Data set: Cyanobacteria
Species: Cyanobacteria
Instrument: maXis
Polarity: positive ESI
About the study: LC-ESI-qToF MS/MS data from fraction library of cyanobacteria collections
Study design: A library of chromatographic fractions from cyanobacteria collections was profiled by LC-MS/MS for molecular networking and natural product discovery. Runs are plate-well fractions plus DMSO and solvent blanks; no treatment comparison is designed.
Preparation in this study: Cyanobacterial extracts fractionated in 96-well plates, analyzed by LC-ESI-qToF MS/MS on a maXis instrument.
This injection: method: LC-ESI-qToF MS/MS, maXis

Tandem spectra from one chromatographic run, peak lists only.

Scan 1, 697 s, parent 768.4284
(226.950, 56)
(373.224, 31)
(461.265, 53)
(549.385, 27)
(566.887, 34)
(687.509, 26)
(707.503, 26)
(727.483, 33)
(765.525, 82)
(766.542, 100)

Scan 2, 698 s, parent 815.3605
(133.100, 78)
(362.918, 100)
(430.904, 87)
(465.267, 83)
(491.273, 78)
(745.501, 74)
(811.650, 84)
(813.462, 76)
(813.514, 79)
(813.639, 87)

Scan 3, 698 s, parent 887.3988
(531.222, 14)
(548.234, 13)
(549.244, 29)
(577.240, 9)
(591.259, 21)
(592.266, 14)
(608.255, 29)
(609.268, 100)
(610.269, 31)
(611.267, 10)

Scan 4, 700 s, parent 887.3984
(531.245, 14)
(549.246, 22)
(550.253, 18)
(559.236, 21)
(591.254, 33)
(592.261, 12)
(608.257, 35)
(609.268, 100)
(610.266, 23)
(611.277, 11)

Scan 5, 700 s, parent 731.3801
(395.216, 22)
(455.267, 23)
(615.436, 31)
(669.484, 36)
(670.491, 26)
(727.462, 22)
(727.572, 18)
(728.460, 27)
(728.578, 19)
(729.503, 100)

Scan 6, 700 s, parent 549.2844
(146.114, 59)
(199.999, 60)
(243.128, 61)
(270.310, 92)
(481.253, 100)
(482.266, 60)
(492.565, 60)
(547.331, 65)
(547.391, 86)
(547.591, 78)

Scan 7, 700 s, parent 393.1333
(123.940, 39)
(158.961, 100)
(169.056, 40)
(171.067, 38)
(198.186, 46)
(226.950, 84)
(255.026, 62)
(270.333, 37)
(390.257, 60)
(391.345, 38)

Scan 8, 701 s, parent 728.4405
(125.093, 43)
(456.280, 49)
(615.431, 95)
(645.492, 45)
(669.480, 84)
(670.487, 85)
(724.515, 53)
(725.539, 75)
(726.452, 47)
(726.551, 100)

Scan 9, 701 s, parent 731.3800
(449.263, 17)
(455.272, 19)
(616.445, 14)
(669.482, 33)
(670.483, 18)
(727.464, 41)
(728.455, 34)
(728.575, 55)
(729.502, 100)
(729.573, 30)

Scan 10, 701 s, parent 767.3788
(194.124, 49)
(226.949, 100)
(395.188, 64)
(461.269, 47)
(465.292, 70)
(466.317, 45)
(587.401, 45)
(763.508, 75)
(764.506, 83)
(765.524, 81)

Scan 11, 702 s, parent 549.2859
(121.101, 52)
(214.164, 51)
(244.189, 62)
(269.302, 95)
(298.348, 57)
(472.375, 65)
(481.259, 91)
(509.113, 54)
(546.561, 47)
(547.400, 100)

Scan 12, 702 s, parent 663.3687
(97.068, 26)
(149.096, 24)
(161.133, 24)
(282.325, 24)
(362.924, 28)
(644.491, 23)
(659.461, 25)
(660.459, 100)
(661.379, 27)
(661.479, 68)

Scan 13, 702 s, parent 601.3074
(161.131, 22)
(192.084, 24)
(231.133, 100)
(232.140, 37)
(291.196, 22)
(413.298, 35)
(475.312, 23)
(582.473, 23)
(599.329, 45)
(599.471, 67)

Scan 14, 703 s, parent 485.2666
(219.060, 47)
(441.301, 18)
(441.369, 18)
(443.309, 13)
(445.361, 13)
(447.249, 14)
(467.348, 100)
(468.350, 37)
(482.266, 17)
(483.373, 17)

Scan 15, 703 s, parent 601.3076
(158.961, 93)
(226.948, 56)
(231.131, 63)
(241.155, 40)
(362.909, 41)
(376.128, 45)
(430.915, 41)
(598.880, 44)
(599.457, 100)
(601.314, 40)

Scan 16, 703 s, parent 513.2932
(226.951, 88)
(343.204, 100)
(345.205, 64)
(497.374, 64)
(510.340, 63)
(510.572, 69)
(510.581, 77)
(511.284, 74)
(511.367, 76)
(511.570, 75)

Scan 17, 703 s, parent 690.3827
(158.958, 9)
(226.947, 16)
(261.111, 6)
(377.159, 10)
(686.474, 49)
(686.941, 9)
(687.380, 7)
(687.485, 100)
(688.418, 8)
(688.490, 32)

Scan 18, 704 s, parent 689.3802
(161.136, 4)
(226.949, 8)
(257.100, 4)
(619.423, 4)
(671.497, 6)
(685.364, 4)
(685.475, 100)
(686.479, 94)
(687.391, 5)
(687.485, 67)

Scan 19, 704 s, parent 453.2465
(47.004, 5)
(113.095, 6)
(187.034, 100)
(188.038, 10)
(205.039, 5)
(243.081, 5)
(409.345, 5)
(413.260, 7)
(414.272, 6)
(451.201, 6)

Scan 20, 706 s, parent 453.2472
(187.036, 100)
(188.039, 10)
(189.038, 2)
(205.046, 3)
(409.346, 2)
(450.344, 2)
(451.212, 2)
(451.361, 2)

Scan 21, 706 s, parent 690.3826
(151.078, 7)
(226.952, 11)
(257.099, 22)
(393.279, 7)
(403.292, 7)
(686.479, 73)
(687.382, 8)
(687.484, 100)
(687.575, 7)
(688.498, 12)

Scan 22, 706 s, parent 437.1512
(175.094, 43)
(226.957, 47)
(266.194, 50)
(358.942, 40)
(369.261, 47)
(370.218, 41)
(371.156, 60)
(434.286, 63)
(435.215, 100)
(435.285, 62)

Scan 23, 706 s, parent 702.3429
(226.950, 86)
(313.213, 100)
(451.318, 36)
(587.404, 99)
(588.410, 45)
(589.418, 36)
(647.461, 49)
(673.478, 82)
(687.496, 89)
(698.980, 34)

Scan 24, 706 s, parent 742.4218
(150.127, 36)
(331.211, 39)
(453.322, 40)
(683.459, 100)
(684.472, 39)
(738.497, 48)
(739.509, 39)
(739.521, 35)
(740.545, 35)
(742.431, 45)

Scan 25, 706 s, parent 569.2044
(136.114, 30)
(158.961, 33)
(226.948, 100)
(228.952, 28)
(265.963, 45)
(282.311, 32)
(430.909, 31)
(522.559, 34)
(566.615, 56)
(567.350, 45)

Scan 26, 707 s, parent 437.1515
(149.012, 58)
(172.113, 58)
(335.111, 67)
(371.162, 67)
(372.277, 72)
(385.374, 73)
(433.225, 91)
(434.296, 100)
(435.221, 99)
(435.287, 61)

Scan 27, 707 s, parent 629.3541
(177.084, 24)
(257.239, 32)
(274.161, 23)
(347.213, 24)
(408.326, 25)
(559.431, 24)
(591.485, 26)
(627.376, 100)
(627.464, 46)
(629.348, 23)

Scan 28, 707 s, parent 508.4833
(109.067, 51)
(208.120, 53)
(343.198, 60)
(427.459, 61)
(437.238, 80)
(438.234, 69)
(441.295, 100)
(481.455, 52)
(506.283, 56)
(506.568, 60)

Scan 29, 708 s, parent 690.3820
(137.059, 27)
(257.097, 19)
(258.104, 26)
(282.069, 18)
(390.268, 19)
(419.230, 18)
(686.474, 55)
(687.488, 100)
(688.500, 72)
(688.633, 19)

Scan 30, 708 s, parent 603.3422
(265.964, 13)
(291.188, 17)
(297.184, 8)
(318.093, 8)
(344.231, 8)
(347.254, 9)
(561.391, 10)
(600.471, 9)
(601.441, 100)
(601.572, 9)

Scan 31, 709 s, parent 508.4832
(111.041, 58)
(265.964, 64)
(343.209, 74)
(381.187, 73)
(437.238, 92)
(441.295, 100)
(461.246, 61)
(468.341, 61)
(469.357, 79)
(506.301, 68)

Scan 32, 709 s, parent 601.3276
(158.964, 48)
(179.107, 38)
(231.135, 54)
(285.151, 34)
(475.298, 50)
(598.388, 46)
(599.330, 72)
(599.379, 50)
(599.458, 100)
(599.563, 40)

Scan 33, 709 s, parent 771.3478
(151.074, 32)
(226.949, 100)
(362.920, 29)
(447.247, 38)
(498.900, 44)
(634.863, 36)
(703.486, 45)
(705.496, 38)
(768.496, 33)
(769.504, 38)

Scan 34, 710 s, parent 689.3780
(224.064, 20)
(281.043, 19)
(371.094, 40)
(671.514, 21)
(685.476, 80)
(686.191, 20)
(686.480, 89)
(687.173, 49)
(687.370, 26)
(687.489, 100)

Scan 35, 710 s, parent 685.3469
(205.116, 7)
(223.061, 6)
(297.080, 7)
(355.066, 9)
(355.267, 6)
(371.095, 8)
(597.309, 8)
(682.464, 7)
(683.449, 100)
(683.649, 6)

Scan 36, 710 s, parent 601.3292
(158.966, 73)
(226.944, 65)
(231.132, 74)
(259.138, 56)
(362.935, 49)
(561.383, 60)
(598.396, 57)
(599.280, 63)
(599.334, 71)
(599.459, 100)

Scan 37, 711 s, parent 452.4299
(107.087, 89)
(187.031, 67)
(193.156, 51)
(194.158, 59)
(350.300, 58)
(408.980, 52)
(413.266, 100)
(422.142, 52)
(449.297, 64)
(450.299, 59)

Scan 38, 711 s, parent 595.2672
(158.976, 45)
(227.202, 48)
(231.136, 100)
(315.189, 41)
(369.226, 45)
(491.362, 43)
(526.289, 55)
(593.352, 57)
(593.405, 87)
(593.493, 41)

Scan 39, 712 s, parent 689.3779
(207.030, 22)
(299.053, 20)
(355.066, 36)
(371.099, 63)
(372.102, 33)
(373.098, 35)
(374.102, 29)
(685.478, 41)
(686.478, 42)
(687.491, 100)

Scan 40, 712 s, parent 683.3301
(207.033, 75)
(223.062, 89)
(266.997, 67)
(281.049, 59)
(297.076, 70)
(299.059, 87)
(355.068, 100)
(356.070, 67)
(371.101, 96)
(667.470, 89)

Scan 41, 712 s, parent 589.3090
(159.117, 30)
(189.087, 33)
(216.922, 30)
(416.024, 28)
(441.271, 30)
(525.282, 100)
(586.387, 38)
(587.370, 35)
(587.421, 49)
(587.529, 35)

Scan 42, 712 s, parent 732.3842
(231.141, 25)
(395.181, 55)
(481.284, 34)
(547.375, 40)
(548.378, 39)
(697.470, 29)
(728.456, 27)
(729.500, 100)
(729.565, 23)
(730.507, 91)

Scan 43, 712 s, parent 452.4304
(113.099, 74)
(133.099, 73)
(149.031, 76)
(175.147, 73)
(193.157, 60)
(299.121, 62)
(329.080, 83)
(413.257, 100)
(419.253, 59)
(449.352, 60)

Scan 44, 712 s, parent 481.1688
(175.955, 36)
(227.143, 32)
(302.264, 35)
(315.153, 31)
(331.180, 31)
(338.137, 30)
(376.171, 30)
(441.293, 100)
(442.288, 33)
(479.251, 54)

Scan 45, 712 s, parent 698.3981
(139.072, 42)
(175.074, 55)
(407.248, 46)
(430.912, 55)
(517.327, 52)
(601.385, 44)
(603.442, 42)
(629.469, 58)
(671.460, 60)
(685.479, 100)

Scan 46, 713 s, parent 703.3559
(226.948, 25)
(362.928, 19)
(430.909, 23)
(521.356, 63)
(522.365, 22)
(559.371, 29)
(627.435, 21)
(685.477, 24)
(687.496, 28)
(701.473, 100)

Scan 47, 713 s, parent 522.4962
(175.078, 39)
(178.092, 42)
(270.279, 70)
(270.313, 100)
(304.198, 39)
(320.865, 58)
(458.953, 39)
(485.360, 39)
(519.370, 54)
(520.578, 59)

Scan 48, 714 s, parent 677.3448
(139.072, 51)
(207.142, 32)
(226.957, 39)
(227.953, 32)
(521.314, 31)
(561.387, 100)
(674.306, 31)
(674.483, 37)
(675.373, 45)
(675.477, 65)

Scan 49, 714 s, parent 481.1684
(171.010, 84)
(227.141, 63)
(257.137, 55)
(277.125, 54)
(291.130, 55)
(437.337, 58)
(441.296, 100)
(442.300, 60)
(479.187, 56)
(479.255, 51)

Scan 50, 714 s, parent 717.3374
(150.130, 26)
(226.951, 20)
(463.286, 24)
(465.301, 28)
(520.376, 18)
(578.388, 18)
(685.441, 32)
(701.479, 24)
(703.491, 20)
(715.522, 100)

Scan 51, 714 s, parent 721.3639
(465.300, 31)
(495.345, 35)
(587.407, 36)
(605.425, 44)
(663.457, 49)
(685.434, 34)
(717.467, 44)
(718.467, 58)
(718.505, 41)
(719.503, 100)

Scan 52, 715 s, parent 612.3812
(177.090, 45)
(239.090, 50)
(281.047, 53)
(329.208, 38)
(355.071, 46)
(356.071, 36)
(401.295, 32)
(567.439, 100)
(568.444, 40)
(610.185, 93)

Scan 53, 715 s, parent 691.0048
(122.096, 18)
(125.107, 13)
(223.066, 20)
(282.052, 10)
(297.084, 10)
(356.067, 16)
(687.498, 34)
(688.495, 36)
(689.425, 10)
(689.505, 100)

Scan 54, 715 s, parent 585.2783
(130.071, 35)
(247.896, 35)
(299.194, 38)
(312.196, 60)
(480.246, 43)
(542.436, 54)
(549.430, 40)
(582.651, 50)
(583.347, 40)
(583.467, 100)

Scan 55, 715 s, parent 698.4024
(125.093, 39)
(137.057, 39)
(143.105, 41)
(177.089, 46)
(217.120, 45)
(226.949, 81)
(451.315, 50)
(559.370, 37)
(587.407, 100)
(627.432, 76)

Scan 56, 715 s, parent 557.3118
(162.095, 43)
(226.956, 79)
(347.132, 43)
(377.130, 37)
(393.210, 39)
(431.272, 60)
(550.161, 48)
(554.416, 88)
(555.432, 100)
(555.599, 37)

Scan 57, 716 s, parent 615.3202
(158.962, 20)
(243.939, 18)
(283.042, 18)
(313.211, 19)
(338.214, 20)
(600.427, 18)
(612.416, 20)
(612.502, 19)
(612.925, 19)
(613.340, 100)

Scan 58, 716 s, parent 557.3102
(110.033, 47)
(203.113, 54)
(257.096, 46)
(361.158, 46)
(431.278, 64)
(515.319, 59)
(554.878, 100)
(555.301, 81)
(555.359, 51)
(555.434, 86)

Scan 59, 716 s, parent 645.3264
(105.071, 48)
(158.962, 68)
(175.078, 100)
(265.117, 47)
(611.423, 46)
(611.920, 46)
(642.412, 75)
(643.396, 62)
(643.474, 88)
(643.544, 50)

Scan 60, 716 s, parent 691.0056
(205.117, 26)
(224.067, 41)
(226.951, 23)
(355.085, 24)
(357.070, 26)
(372.094, 34)
(685.477, 23)
(687.491, 90)
(688.496, 100)
(689.368, 30)

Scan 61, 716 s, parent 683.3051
(207.030, 47)
(223.062, 100)
(226.952, 47)
(281.048, 68)
(297.082, 71)
(299.060, 86)
(355.074, 47)
(371.096, 46)
(615.433, 58)
(680.454, 47)

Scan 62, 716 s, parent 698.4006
(362.921, 54)
(411.282, 61)
(415.316, 54)
(430.912, 100)
(517.327, 47)
(587.404, 54)
(641.453, 48)
(642.508, 47)
(663.511, 54)
(671.463, 66)

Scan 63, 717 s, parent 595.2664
(137.061, 46)
(203.113, 38)
(205.159, 35)
(226.951, 75)
(254.280, 36)
(265.981, 40)
(290.912, 39)
(364.201, 38)
(469.945, 38)
(525.285, 100)

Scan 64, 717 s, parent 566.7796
(158.964, 62)
(213.179, 27)
(226.951, 100)
(227.952, 36)
(265.962, 36)
(282.307, 35)
(362.926, 77)
(430.914, 67)
(521.927, 25)
(522.558, 69)

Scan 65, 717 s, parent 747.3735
(363.192, 19)
(447.244, 17)
(601.421, 64)
(729.497, 21)
(743.486, 35)
(744.489, 34)
(744.575, 100)
(745.501, 87)
(745.566, 71)
(745.832, 21)

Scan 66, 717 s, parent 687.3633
(173.080, 18)
(207.033, 21)
(223.063, 37)
(224.064, 22)
(225.039, 20)
(355.063, 19)
(371.095, 22)
(683.436, 27)
(684.446, 54)
(685.470, 100)

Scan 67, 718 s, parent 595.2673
(140.146, 33)
(271.155, 27)
(311.347, 29)
(347.153, 29)
(362.950, 30)
(520.582, 27)
(525.281, 100)
(526.284, 33)
(592.370, 48)
(593.448, 30)

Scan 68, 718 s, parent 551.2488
(189.159, 52)
(209.042, 46)
(227.200, 100)
(270.264, 45)
(282.311, 63)
(481.260, 92)
(482.266, 92)
(548.405, 52)
(549.363, 61)
(549.698, 58)

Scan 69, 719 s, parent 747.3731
(331.121, 32)
(430.939, 37)
(545.230, 36)
(601.250, 100)
(602.271, 28)
(686.287, 30)
(729.304, 28)
(743.270, 39)
(745.290, 64)
(745.369, 35)

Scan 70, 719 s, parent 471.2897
(111.014, 37)
(116.021, 35)
(129.948, 47)
(215.077, 69)
(265.887, 100)
(425.144, 42)
(428.234, 57)
(469.119, 36)
(469.161, 55)
(469.241, 36)

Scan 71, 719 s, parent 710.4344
(149.054, 17)
(177.041, 16)
(189.040, 16)
(255.068, 16)
(411.168, 26)
(647.319, 33)
(648.323, 20)
(706.307, 83)
(707.318, 100)
(708.324, 95)

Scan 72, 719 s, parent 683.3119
(139.034, 49)
(203.048, 41)
(494.413, 40)
(629.314, 61)
(647.313, 100)
(648.332, 47)
(663.315, 63)
(670.291, 52)
(681.186, 47)
(681.274, 67)

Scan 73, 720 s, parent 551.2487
(158.924, 40)
(227.133, 49)
(249.865, 34)
(254.212, 35)
(282.231, 33)
(465.111, 32)
(481.128, 100)
(548.179, 46)
(548.428, 34)
(549.210, 41)

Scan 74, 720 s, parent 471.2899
(116.017, 21)
(172.066, 37)
(215.079, 36)
(226.892, 44)
(265.886, 47)
(425.141, 22)
(427.229, 22)
(428.228, 24)
(469.196, 100)
(469.239, 32)

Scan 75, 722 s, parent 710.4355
(133.100, 18)
(415.321, 25)
(590.424, 21)
(629.495, 23)
(647.502, 21)
(688.507, 28)
(689.502, 18)
(706.505, 100)
(707.509, 95)
(708.522, 40)

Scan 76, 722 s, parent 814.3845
(150.126, 42)
(150.146, 35)
(226.955, 50)
(268.095, 28)
(345.226, 34)
(540.314, 100)
(541.307, 48)
(542.314, 31)
(751.499, 44)
(810.517, 27)

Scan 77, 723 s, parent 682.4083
(139.074, 100)
(175.073, 42)
(177.087, 58)
(191.101, 60)
(226.948, 47)
(647.503, 80)
(648.504, 86)
(665.440, 44)
(665.501, 54)
(679.475, 54)

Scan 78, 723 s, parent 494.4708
(158.961, 44)
(226.950, 71)
(242.281, 100)
(270.312, 75)
(294.935, 47)
(309.315, 25)
(433.338, 37)
(447.843, 32)
(465.518, 35)
(492.469, 26)

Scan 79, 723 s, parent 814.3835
(130.158, 42)
(151.131, 54)
(268.093, 61)
(540.309, 100)
(541.314, 44)
(542.323, 40)
(705.497, 45)
(749.536, 42)
(753.499, 40)
(812.568, 50)

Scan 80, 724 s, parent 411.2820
(95.085, 45)
(109.063, 100)
(123.115, 46)
(133.100, 48)
(171.065, 43)
(229.195, 43)
(327.263, 48)
(372.175, 54)
(397.360, 44)
(409.209, 44)

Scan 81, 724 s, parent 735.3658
(191.067, 23)
(226.951, 36)
(245.151, 30)
(393.201, 33)
(395.183, 23)
(495.341, 28)
(615.433, 27)
(731.523, 100)
(732.523, 82)
(733.527, 48)

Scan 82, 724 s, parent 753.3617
(158.962, 22)
(163.073, 19)
(483.313, 22)
(521.361, 51)
(522.365, 28)
(733.531, 23)
(749.572, 26)
(750.472, 21)
(750.535, 23)
(751.544, 100)

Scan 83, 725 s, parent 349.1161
(160.108, 67)
(265.886, 79)
(284.326, 80)
(287.057, 74)
(301.040, 64)
(305.061, 77)
(332.048, 69)
(346.249, 69)
(347.080, 77)
(347.156, 100)

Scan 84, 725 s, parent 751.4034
(226.887, 27)
(519.191, 19)
(521.213, 100)
(522.216, 27)
(719.318, 19)
(733.318, 33)
(747.312, 50)
(748.302, 46)
(749.238, 28)
(749.318, 45)

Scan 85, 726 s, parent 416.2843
(135.046, 9)
(150.023, 30)
(151.032, 100)
(152.037, 26)
(177.041, 12)
(191.052, 35)
(205.066, 15)
(206.068, 10)
(413.152, 12)
(414.157, 8)

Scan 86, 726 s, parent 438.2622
(204.925, 65)
(226.881, 66)
(232.040, 72)
(272.972, 63)
(286.225, 100)
(371.052, 85)
(393.167, 82)
(436.102, 96)
(436.186, 69)
(436.248, 77)

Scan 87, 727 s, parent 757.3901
(299.113, 39)
(483.169, 100)
(484.172, 58)
(687.307, 37)
(753.284, 47)
(754.295, 44)
(754.374, 50)
(755.243, 93)
(755.315, 73)
(755.398, 52)

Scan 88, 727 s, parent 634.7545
(158.921, 48)
(188.090, 18)
(226.886, 100)
(263.058, 22)
(362.826, 73)
(430.790, 74)
(441.182, 22)
(491.499, 24)
(569.156, 41)
(631.316, 24)

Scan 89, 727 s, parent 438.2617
(133.975, 64)
(177.064, 60)
(216.868, 65)
(280.021, 72)
(300.883, 99)
(338.086, 60)
(371.056, 100)
(373.083, 60)
(435.128, 58)
(435.161, 66)

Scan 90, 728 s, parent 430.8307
(137.053, 8)
(158.920, 26)
(177.039, 8)
(226.887, 100)
(227.893, 11)
(294.849, 11)
(296.908, 8)
(429.056, 11)
(429.203, 40)
(429.250, 15)

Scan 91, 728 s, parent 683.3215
(97.074, 64)
(137.021, 74)
(219.112, 80)
(222.999, 60)
(535.236, 61)
(647.319, 100)
(648.341, 99)
(679.282, 65)
(680.303, 87)
(681.323, 84)

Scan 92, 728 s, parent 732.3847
(177.037, 20)
(362.829, 22)
(395.062, 22)
(430.788, 36)
(700.249, 19)
(711.300, 19)
(728.281, 26)
(729.297, 89)
(729.372, 41)
(730.303, 100)

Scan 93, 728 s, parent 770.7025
(137.053, 18)
(158.919, 32)
(226.885, 100)
(377.066, 22)
(430.789, 26)
(449.153, 20)
(498.758, 35)
(566.728, 17)
(704.303, 27)
(768.349, 19)

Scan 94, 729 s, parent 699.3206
(136.980, 31)
(158.875, 48)
(226.820, 100)
(237.092, 27)
(257.005, 36)
(362.715, 59)
(430.665, 87)
(451.065, 31)
(551.084, 36)
(697.043, 49)

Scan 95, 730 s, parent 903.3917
(226.822, 100)
(362.726, 24)
(530.942, 25)
(532.933, 18)
(536.954, 17)
(537.957, 24)
(566.559, 16)
(590.927, 18)
(770.425, 22)
(901.019, 30)

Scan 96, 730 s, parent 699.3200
(138.995, 40)
(158.874, 31)
(188.989, 28)
(226.821, 100)
(270.930, 28)
(311.115, 43)
(362.719, 39)
(430.668, 73)
(575.044, 22)
(681.107, 23)

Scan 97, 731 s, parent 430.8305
(110.002, 8)
(150.047, 9)
(158.873, 23)
(177.016, 7)
(226.823, 100)
(227.825, 9)
(362.720, 12)
(415.015, 9)
(429.071, 19)
(429.124, 10)

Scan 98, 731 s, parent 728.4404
(138.992, 31)
(335.013, 30)
(362.987, 32)
(457.032, 48)
(512.048, 29)
(685.044, 32)
(686.053, 35)
(724.109, 42)
(725.108, 31)
(726.147, 100)

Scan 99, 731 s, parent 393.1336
(113.067, 81)
(171.026, 51)
(178.967, 62)
(185.005, 70)
(188.979, 65)
(242.994, 74)
(283.097, 76)
(314.225, 62)
(390.959, 58)
(391.032, 100)

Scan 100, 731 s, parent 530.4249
(158.872, 74)
(208.994, 59)
(226.818, 100)
(333.969, 59)
(342.070, 64)
(362.987, 66)
(527.992, 88)
(528.050, 71)
(528.121, 67)
(528.256, 66)
